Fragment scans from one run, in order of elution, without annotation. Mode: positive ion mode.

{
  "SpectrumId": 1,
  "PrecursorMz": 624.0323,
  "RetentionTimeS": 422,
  "mz_values": [622.029,540.005,477.987,558.016],
  "intensity_values": [100,12,6,4]
}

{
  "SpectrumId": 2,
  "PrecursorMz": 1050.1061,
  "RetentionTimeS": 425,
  "mz_values": [244.092,246.108,129.101,357.142,227.104,120.081,201.122,218.150,357.180,488.211,226.081,571.256,229.084,242.155,358.147,424.183,830.386,574.277,259.089,554.263,245.076,214.114,581.283,229.117,250.118,442.233,573.278,199.110],
  "intensity_values": [100,83,60,55,54,53,53,50,50,46,41,39,36,34,34,32,31,31,30,30,29,29,28,28,28,26,26,26]
}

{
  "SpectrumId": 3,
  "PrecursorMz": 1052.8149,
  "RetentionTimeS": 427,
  "mz_values": [244.094,136.076,120.080,229.082,246.105,357.142,360.145,353.182,129.101,133.061,228.133,319.198,227.100,227.064,374.169,139.058,201.123,245.093,470.222,101.073,403.168,571.270,710.342,235.108,932.685,410.124,582.289,229.111],
  "intensity_values": [100,88,78,64,64,64,50,44,40,40,40,40,38,38,35,34,34,34,33,33,32,32,31,30,30,29,29,29]
}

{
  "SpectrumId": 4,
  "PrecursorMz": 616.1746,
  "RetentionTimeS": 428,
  "mz_values": [616.174,557.163,558.166,614.176,559.166,498.146,555.161,543.148],
  "intensity_values": [100,46,14,9,7,4,3,2]
}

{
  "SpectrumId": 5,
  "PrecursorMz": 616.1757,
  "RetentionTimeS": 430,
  "mz_values": [616.175,557.163,558.165,614.179,498.157,559.168,499.155,555.166,543.137],
  "intensity_values": [100,40,20,6,4,3,2,2,2]
}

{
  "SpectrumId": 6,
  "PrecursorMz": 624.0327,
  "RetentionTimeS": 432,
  "mz_values": [622.029,540.005,477.988,558.015],
  "intensity_values": [100,12,5,4]
}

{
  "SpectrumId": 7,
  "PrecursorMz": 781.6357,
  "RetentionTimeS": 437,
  "mz_values": [120.079,129.102,159.090,195.125,136.076,141.063,622.017,644.827,432.259,416.199,155.083,212.105,213.082,388.211,226.114,447.207,338.186,600.327,141.100,385.173,772.386,186.121,199.074,370.168,272.174,130.057,273.123,666.337],
  "intensity_values": [100,92,65,41,39,36,35,34,31,30,29,29,29,28,28,28,27,27,27,26,26,26,26,26,25,25,25,25]
}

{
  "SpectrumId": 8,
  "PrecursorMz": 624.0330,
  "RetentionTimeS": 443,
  "mz_values": [622.028,540.006,477.989,558.016],
  "intensity_values": [100,13,7,4]
}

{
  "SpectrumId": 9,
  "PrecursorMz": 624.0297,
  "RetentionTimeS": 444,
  "mz_values": [622.029,540.006,477.987,393.968,558.016],
  "intensity_values": [100,15,5,5,4]
}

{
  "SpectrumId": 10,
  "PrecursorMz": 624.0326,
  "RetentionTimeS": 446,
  "mz_values": [622.028,540.005,558.015,477.988],
  "intensity_values": [100,13,6,5]
}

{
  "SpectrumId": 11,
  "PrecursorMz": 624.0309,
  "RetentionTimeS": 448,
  "mz_values": [622.029,540.006,477.988,558.018,393.970],
  "intensity_values": [100,13,6,5,4]
}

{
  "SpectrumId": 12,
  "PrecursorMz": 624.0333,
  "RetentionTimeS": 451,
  "mz_values": [622.029,540.005,477.986,558.015,455.988],
  "intensity_values": [100,13,7,5,4]
}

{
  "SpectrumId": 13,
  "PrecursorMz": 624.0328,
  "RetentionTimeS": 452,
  "mz_values": [622.029,540.006,477.989],
  "intensity_values": [100,13,6]
}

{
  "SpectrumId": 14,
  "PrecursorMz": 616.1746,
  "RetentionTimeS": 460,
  "mz_values": [616.175,557.156,614.182,558.169,367.333,498.147,349.386,420.967,499.160,324.246,354.999,482.546,555.170,429.899,295.036,370.176,130.995,453.453,167.077,383.212,150.056,398.784,398.819,221.024,432.987,450.918,523.997,587.338],
  "intensity_values": [100,40,16,10,5,5,5,5,5,5,5,5,5,5,5,5,4,4,4,4,4,4,4,4,4,4,4,4]
}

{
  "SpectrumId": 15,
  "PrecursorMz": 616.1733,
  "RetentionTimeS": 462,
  "mz_values": [616.171,557.165,558.167,614.173,498.145,415.987,559.164,556.182,300.900,492.031,572.147,539.994,393.966,444.962,554.859,339.975,470.331,354.988,573.139,563.327,569.542,370.195,375.078,502.317,524.220,614.052,212.005,337.821],
  "intensity_values": [100,29,22,14,8,6,6,6,6,5,5,5,5,5,5,5,5,5,5,5,5,5,5,5,5,5,4,4]
}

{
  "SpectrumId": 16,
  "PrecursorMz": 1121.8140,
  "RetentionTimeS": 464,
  "mz_values": [136.075,120.082,315.129,183.147,326.173,129.102,242.148,314.114,204.132,631.341,1092.598,794.400,1020.579,1091.605,907.492,244.094,265.120,426.270,313.184,217.064,908.499,557.231,454.224,478.189,284.197,603.349,429.174,795.407],
  "intensity_values": [100,82,81,79,78,64,61,60,58,56,53,50,49,49,47,47,44,41,40,40,36,36,34,34,34,33,33,32]
}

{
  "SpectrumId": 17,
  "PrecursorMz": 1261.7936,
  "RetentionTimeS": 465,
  "mz_values": [326.168,314.117,315.127,454.221,907.484,1021.602,136.078,1091.606,183.149,741.315,244.093,327.176,428.215,794.399,908.498,1020.566,429.182,204.132,1092.602,631.337,129.100,1021.563,795.399,317.212,1204.696,280.121,557.238,632.344],
  "intensity_values": [100,55,52,51,47,45,45,43,39,37,36,35,34,33,32,30,29,28,28,27,25,25,25,23,23,22,21,20]
}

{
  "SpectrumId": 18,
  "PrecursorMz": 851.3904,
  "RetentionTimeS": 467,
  "mz_values": [437.191,438.196,129.101,136.077,155.083,169.093,213.164,120.077,201.123,622.018,716.301,226.116,185.125,315.122,242.121,380.117,430.150,159.088,412.188,481.366,622.067,213.091,775.143,110.074,316.162,282.192,644.756,413.244],
  "intensity_values": [100,25,19,14,10,9,8,8,8,8,8,7,7,7,7,7,7,7,7,7,7,6,6,6,6,6,6,6]
}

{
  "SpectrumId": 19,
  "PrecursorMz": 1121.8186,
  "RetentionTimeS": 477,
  "mz_values": [326.167,136.074,183.152,794.394,315.126,1020.551,120.080,217.061,314.122,454.229,129.103,907.490,242.151,227.176,171.113,284.196,244.094,741.335,525.267,157.130,908.470,343.199,185.128,221.128,399.200,240.136,1021.563,631.338],
  "intensity_values": [100,92,48,45,41,40,39,37,36,34,33,31,30,28,27,26,24,23,23,23,22,22,22,21,21,21,20,20]
}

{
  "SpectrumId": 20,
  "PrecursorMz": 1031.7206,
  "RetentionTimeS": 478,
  "mz_values": [386.192,255.096,120.081,669.302,919.486,516.229,145.093,273.111,320.108,515.229,372.180,284.127,317.208,213.083,920.500,175.087,201.125,326.169,233.163,215.142,235.105,213.159,121.084,445.208,129.100,243.134,884.463,599.270],
  "intensity_values": [100,90,52,48,47,38,35,35,34,31,31,31,29,29,28,27,26,26,26,25,25,25,24,24,24,24,24,23]
}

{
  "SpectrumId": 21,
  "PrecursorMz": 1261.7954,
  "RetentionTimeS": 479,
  "mz_values": [326.171,120.078,1020.561,1091.598,631.345,741.330,628.278,454.223,204.136,1021.566,388.258,129.102,794.394,429.175,907.479,1092.625,315.125,183.147,427.191,511.346,136.075,314.111,455.236,187.107,217.062,211.145,564.282,343.199],
  "intensity_values": [100,59,48,44,44,36,35,32,30,29,28,27,26,24,24,24,22,21,21,21,20,20,19,19,19,19,18,18]
}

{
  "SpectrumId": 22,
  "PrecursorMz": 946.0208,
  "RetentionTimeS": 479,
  "mz_values": [120.079,129.101,183.149,235.105,143.117,199.178,171.115,247.142,360.228,102.055,266.161,633.331,736.934,243.131,884.452,261.161,506.194,302.143,215.086,219.154,113.073,346.198,919.986,364.141,893.126,185.168,362.138,773.383],
  "intensity_values": [100,77,43,39,38,38,34,31,30,29,29,27,27,27,27,27,27,26,26,26,26,25,25,25,25,25,25,25]
}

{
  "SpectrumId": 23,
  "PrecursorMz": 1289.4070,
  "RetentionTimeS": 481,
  "mz_values": [386.191,515.236,255.098,598.272,358.193,669.305,273.108,616.281,243.132,670.307,120.082,1092.583,102.055,1093.591,233.169,1042.537,969.516,599.266,388.246,1092.090,326.166,364.153,145.093,219.148,256.099,373.186,366.158,1027.481],
  "intensity_values": [100,73,70,69,69,67,54,51,51,40,36,33,32,29,27,27,26,25,25,25,23,22,22,21,21,21,21,21]
}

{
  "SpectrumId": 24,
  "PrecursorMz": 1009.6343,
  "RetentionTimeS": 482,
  "mz_values": [136.077,120.079,244.093,315.127,326.169,211.144,907.499,794.399,183.151,327.171,233.094,704.369,355.234,316.123,284.191,525.272,760.156,133.064,946.501,631.343,173.078,724.410,204.134,317.224,171.113,391.189,110.070,249.123],
  "intensity_values": [100,74,58,58,50,48,46,43,42,41,40,34,34,33,30,30,29,29,28,28,28,26,26,26,25,25,25,25]
}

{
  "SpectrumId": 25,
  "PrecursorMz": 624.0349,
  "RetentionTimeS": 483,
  "mz_values": [622.029,540.006,558.016,477.987],
  "intensity_values": [100,13,5,5]
}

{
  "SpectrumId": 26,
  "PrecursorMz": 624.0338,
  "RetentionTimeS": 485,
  "mz_values": [622.029,540.005,558.015,477.990],
  "intensity_values": [100,12,5,5]
}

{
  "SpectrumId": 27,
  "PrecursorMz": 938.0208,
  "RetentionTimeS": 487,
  "mz_values": [120.079,255.097,386.189,273.107,243.138,129.102,598.269,884.464,302.145,161.076,102.056,669.299,315.134,515.228,217.082,144.069,792.403,358.197,472.184,387.192,320.105,256.099,875.372,110.073,173.091,247.143,101.073,215.136],
  "intensity_values": [100,98,56,54,39,39,35,33,30,30,28,27,26,26,25,25,24,24,24,23,22,22,22,22,21,21,20,20]
}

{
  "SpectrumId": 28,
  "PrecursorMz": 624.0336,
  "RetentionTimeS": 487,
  "mz_values": [622.029,540.005,477.989],
  "intensity_values": [100,12,4]
}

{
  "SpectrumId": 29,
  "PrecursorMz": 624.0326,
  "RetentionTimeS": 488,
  "mz_values": [622.029,540.005,477.989,558.014],
  "intensity_values": [100,12,4,4]
}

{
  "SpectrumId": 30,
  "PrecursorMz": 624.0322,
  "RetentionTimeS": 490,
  "mz_values": [622.029,540.006,477.988,558.016],
  "intensity_values": [100,15,6,5]
}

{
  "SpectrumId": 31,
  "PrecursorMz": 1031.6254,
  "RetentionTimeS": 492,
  "mz_values": [273.108,255.097,120.079,386.188,129.101,189.069,247.143,883.976,669.307,515.235,792.422,358.196,598.272,126.057,173.093,670.301,617.289,472.185,388.254,110.071,199.180,884.459,217.088,303.149,233.169,326.170,969.015,919.482],
  "intensity_values": [100,89,86,60,57,51,40,40,39,37,34,33,32,32,30,29,29,28,28,28,28,27,27,27,26,26,25,24]
}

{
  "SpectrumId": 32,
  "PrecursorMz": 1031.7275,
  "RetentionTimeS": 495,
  "mz_values": [255.095,120.081,669.309,598.272,302.158,386.191,718.875,273.107,320.107,284.120,145.097,243.134,235.111,161.074,670.290,358.196,622.022,189.072,920.003,884.462,126.053,486.199,326.216,136.077,416.188,139.051,502.281,616.305],
  "intensity_values": [100,81,49,48,48,46,44,42,41,41,39,38,37,36,36,33,33,33,33,32,31,31,31,30,29,29,29,29]
}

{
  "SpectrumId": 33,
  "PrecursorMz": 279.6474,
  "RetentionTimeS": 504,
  "mz_values": [184.074,180.955,136.932,156.890,162.946,112.991,104.106,210.967,166.061,118.920,163.016,125.002,192.958,130.024,135.923,172.948,98.985,158.037,119.005,168.989,197.126,219.064,218.955,162.986,198.952,228.976,154.940,229.046],
  "intensity_values": [100,40,38,36,34,30,26,23,22,21,19,18,18,12,12,12,12,12,11,11,11,11,11,11,11,11,11,10]
}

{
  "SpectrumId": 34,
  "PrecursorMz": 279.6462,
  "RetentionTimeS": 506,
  "mz_values": [184.072,136.930,112.991,104.106,162.946,156.887,124.996,139.029,166.065,192.954,180.958,198.967,135.923,154.939,163.016,118.921,164.982,228.976,174.952,181.028,222.016,181.961,175.906,240.033,201.049,216.984,102.925,195.069],
  "intensity_values": [100,44,36,34,21,17,16,15,15,15,14,14,14,14,12,12,10,10,9,8,8,7,7,7,7,7,7,7]
}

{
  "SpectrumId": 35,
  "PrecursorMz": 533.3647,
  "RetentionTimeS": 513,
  "mz_values": [533.361,258.071,191.109,343.990,426.801,463.994,372.946,430.155,353.048,401.794,234.040,469.265,258.858,503.875,184.831,339.214,370.011,315.038,409.917,295.200,368.684,384.947,275.093,300.925,396.989,519.982,119.083,147.068],
  "intensity_values": [100,17,12,12,11,11,11,11,11,11,10,10,10,10,10,10,10,9,9,9,9,9,9,9,9,9,9,9]
}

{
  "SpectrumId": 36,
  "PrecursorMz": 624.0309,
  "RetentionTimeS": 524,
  "mz_values": [622.029,540.005,477.990,558.014],
  "intensity_values": [100,12,5,5]
}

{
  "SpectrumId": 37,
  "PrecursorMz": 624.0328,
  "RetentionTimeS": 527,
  "mz_values": [622.029,540.006,477.988],
  "intensity_values": [100,12,5]
}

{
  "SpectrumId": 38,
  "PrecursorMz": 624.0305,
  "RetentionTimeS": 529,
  "mz_values": [622.029,540.005,477.987],
  "intensity_values": [100,14,6]
}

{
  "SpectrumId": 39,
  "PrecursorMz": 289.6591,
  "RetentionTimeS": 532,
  "mz_values": [184.073,237.995,181.027,180.959,124.999,192.951,196.927,210.937,136.930,154.941,102.090,256.019,240.099,162.951,131.000,113.962,118.915,258.004,271.994,112.991,252.959,249.181,190.921,269.004,254.962,256.005,272.989,165.947],
  "intensity_values": [100,46,42,36,33,29,29,28,26,26,23,22,21,21,20,20,20,20,19,18,18,18,17,17,16,16,16,16]
}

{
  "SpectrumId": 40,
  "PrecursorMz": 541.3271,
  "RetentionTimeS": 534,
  "mz_values": [485.262,339.288,146.981,104.109,504.344,240.100,475.206,486.266,184.070,125.001,291.111,265.999,467.251,164.997,105.112,445.281,247.131,441.232,461.182,219.972,244.998,441.786,265.260,427.134,176.998,283.350,436.714,162.948],
  "intensity_values": [100,39,21,18,13,13,11,11,10,9,8,8,8,7,7,6,6,6,6,6,6,6,6,6,6,6,6,6]
}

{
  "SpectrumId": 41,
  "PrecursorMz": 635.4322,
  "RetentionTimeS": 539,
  "mz_values": [635.431,488.238,293.002,401.280,598.694,392.249,420.232,449.078,477.540,384.441,384.987,489.126,548.025,166.055,308.044,152.156,230.917,289.731,411.668,420.065,544.991,351.916,390.859,587.001,355.217,419.058,450.826,502.072],
  "intensity_values": [100,7,7,6,6,6,6,5,5,5,5,5,5,5,5,5,5,5,5,5,5,5,5,5,5,5,5,5]
}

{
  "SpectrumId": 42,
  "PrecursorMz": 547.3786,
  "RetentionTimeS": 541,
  "mz_values": [547.382,184.075,441.200,485.257,486.260,154.947,544.336,502.254,487.277,161.964,367.180,409.027,418.919,140.994,338.219,477.226,229.022,321.368,320.181,360.748,366.064,457.671,298.898,406.957,458.502,461.263,340.985,355.292],
  "intensity_values": [100,20,11,8,6,6,6,5,5,5,5,5,5,4,4,4,4,4,4,4,4,4,4,4,4,4,4,4]
}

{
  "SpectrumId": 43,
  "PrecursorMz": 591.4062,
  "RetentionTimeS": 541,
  "mz_values": [591.405,194.103,167.976,460.810,401.710,461.246,452.691,483.438,475.202,193.009,386.003,260.006,334.871,208.183,388.039,553.672,441.213,461.507,184.076,362.830,464.445,487.758,216.980,259.095,302.072,314.060,321.250,461.003],
  "intensity_values": [100,11,7,7,7,6,6,6,6,6,6,6,6,5,5,5,5,5,5,5,5,5,5,5,5,5,5,5]
}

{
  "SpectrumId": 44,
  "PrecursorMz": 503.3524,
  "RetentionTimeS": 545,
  "mz_values": [503.353,184.073,181.023,259.159,339.294,459.232,461.259,475.225,95.086,460.242,445.298,367.184,369.422,136.987,183.146,400.741,104.112,120.960,469.136,264.978,293.851,302.158,435.151,491.029,497.188,315.893,354.853,364.877],
  "intensity_values": [100,20,11,10,10,9,9,9,9,9,8,8,8,7,7,7,7,7,7,7,7,7,7,7,7,7,7,7]
}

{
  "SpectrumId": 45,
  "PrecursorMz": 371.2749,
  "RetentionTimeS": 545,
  "mz_values": [371.275,246.933,302.896,172.942,293.984,207.873,229.920,313.947,299.979,309.138,166.075,317.139,216.863,322.925,161.961,276.011,162.943,215.859,218.917,276.981],
  "intensity_values": [100,8,8,7,7,7,7,7,7,7,7,7,6,6,6,6,6,6,6,6]
}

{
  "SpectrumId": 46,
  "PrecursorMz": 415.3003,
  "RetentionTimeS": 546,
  "mz_values": [415.300,337.210,333.125,352.144,136.924,249.961,175.002,201.930,243.909,237.913,221.157,196.043,325.096,387.161,306.965,307.101,152.809,172.970,204.912,263.709,318.907,180.880,184.076,353.168,202.896,231.029,304.898,316.941],
  "intensity_values": [100,12,12,12,11,10,10,9,8,8,8,8,8,8,7,7,7,7,7,7,7,7,7,7,7,7,7,7]
}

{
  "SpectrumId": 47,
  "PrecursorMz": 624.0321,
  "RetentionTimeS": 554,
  "mz_values": [622.029,540.005,558.017,477.991],
  "intensity_values": [100,11,7,5]
}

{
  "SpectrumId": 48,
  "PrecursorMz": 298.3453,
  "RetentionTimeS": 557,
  "mz_values": [298.346,186.220,158.189,136.930,124.999,167.924,158.924,215.891,123.080,156.176,202.874,118.922,154.940,224.938,271.976,228.977,158.941,222.961,214.980,184.209,157.008,213.925,133.968,207.884,183.920,283.039,147.114,179.966],
  "intensity_values": [100,14,14,13,8,7,7,7,7,7,6,6,6,6,6,6,6,6,5,5,5,5,5,5,5,5,5,5]
}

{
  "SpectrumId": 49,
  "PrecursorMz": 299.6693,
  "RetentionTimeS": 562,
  "mz_values": [136.932,184.074,192.956,162.946,118.920,104.108,240.092,154.942,228.980,125.000,112.020,210.968,224.101,171.054,181.982,84.998,170.914,180.955,291.166,178.936,119.997,166.060,226.014,273.011,290.076,95.082,227.053,130.026],
  "intensity_values": [100,70,54,30,23,19,19,18,18,16,14,14,14,13,13,12,11,11,11,11,11,11,11,11,11,11,11,10]
}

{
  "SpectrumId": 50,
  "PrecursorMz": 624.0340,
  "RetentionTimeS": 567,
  "mz_values": [622.029,540.005,477.990,558.013,475.993],
  "intensity_values": [100,15,5,5,5]
}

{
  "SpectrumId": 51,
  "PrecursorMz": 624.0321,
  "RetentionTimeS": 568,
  "mz_values": [622.029,540.005,477.988],
  "intensity_values": [100,12,5]
}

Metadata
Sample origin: Homo sapiens
MS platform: maXis
Preparation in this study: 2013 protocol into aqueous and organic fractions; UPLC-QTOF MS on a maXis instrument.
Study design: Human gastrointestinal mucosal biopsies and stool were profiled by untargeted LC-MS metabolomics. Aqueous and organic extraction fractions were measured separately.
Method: aqueous extract, maXis
Material: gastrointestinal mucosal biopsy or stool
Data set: Human dataset
